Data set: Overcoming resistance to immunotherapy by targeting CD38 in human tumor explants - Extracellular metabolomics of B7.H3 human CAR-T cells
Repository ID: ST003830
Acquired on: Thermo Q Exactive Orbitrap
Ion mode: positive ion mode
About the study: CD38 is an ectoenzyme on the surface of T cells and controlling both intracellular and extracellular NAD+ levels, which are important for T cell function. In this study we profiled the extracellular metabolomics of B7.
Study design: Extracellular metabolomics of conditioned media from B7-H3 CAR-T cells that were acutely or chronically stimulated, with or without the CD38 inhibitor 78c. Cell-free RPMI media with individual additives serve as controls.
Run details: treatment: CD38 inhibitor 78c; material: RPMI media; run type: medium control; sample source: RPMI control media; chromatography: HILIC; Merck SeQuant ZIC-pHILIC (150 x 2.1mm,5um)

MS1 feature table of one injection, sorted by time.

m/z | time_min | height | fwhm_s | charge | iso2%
860.748 | 18.01 | 3.2e5 | 9 | - | -
440.839 | 18.03 | 3.4e6 | 10 | - | -
524.821 | 18.03 | 2.1e6 | 9 | - | -
586.822 | 18.03 | 1.7e6 | 9 | - | -
648.822 | 18.03 | 1.0e6 | 10 | - | -
798.749 | 18.03 | 7.0e5 | 9 | - | -
626.838 | 18.03 | 3.5e5 | 7 | - | -
418.857 | 18.05 | 3.5e6 | 10 | 1 | -
502.839 | 18.05 | 1.9e6 | 9 | - | -
480.857 | 18.05 | 1.6e6 | 10 | - | -
542.858 | 18.05 | 1.4e6 | 9 | - | -
312.892 | 18.05 | 1.2e6 | 10 | - | -
564.839 | 18.05 | 1.1e6 | 10 | - | -
374.867 | 18.05 | 9.0e5 | 10 | - | -
436.841 | 18.05 | 8.4e5 | 10 | - | -
268.902 | 18.07 | 2.4e6 | 9 | - | -
94.930 | 18.07 | 2.3e6 | 5 | - | -
518.787 | 18.07 | 1.7e6 | 10 | - | -
584.759 | 18.07 | 1.5e6 | 12 | 1 | 19
330.877 | 18.07 | 1.4e6 | 10 | - | -
624.776 | 18.07 | 7.5e5 | 12 | - | -
668.741 | 18.07 | 6.7e5 | 9 | - | -
730.741 | 18.07 | 6.3e5 | 12 | - | -
690.722 | 18.07 | 5.7e5 | 10 | - | -
770.759 | 18.07 | 4.0e5 | 9 | - | -
752.723 | 18.07 | 3.8e5 | 8 | - | -
504.812 | 18.07 | 3.6e5 | 11 | - | -
854.741 | 18.07 | 3.2e5 | 6 | - | -
224.913 | 18.09 | 2.9e6 | 13 | - | -
291.640 | 18.09 | 2.3e6 | 20 | - | -
350.848 | 18.09 | 2.1e6 | 12 | - | -
434.830 | 18.09 | 1.7e6 | 10 | - | -
250.051 | 18.09 | 1.5e6 | 10 | - | -
456.813 | 18.09 | 1.3e6 | 10 | - | -
80.954 | 18.09 | 9.9e5 | 12 | - | -
562.777 | 18.09 | 9.5e5 | 10 | - | -
518.813 | 18.09 | 9.0e5 | 10 | - | -
228.910 | 18.09 | 8.8e5 | 15 | - | -
686.777 | 18.09 | 8.2e5 | 10 | - | -
496.831 | 18.09 | 7.8e5 | 12 | - | -
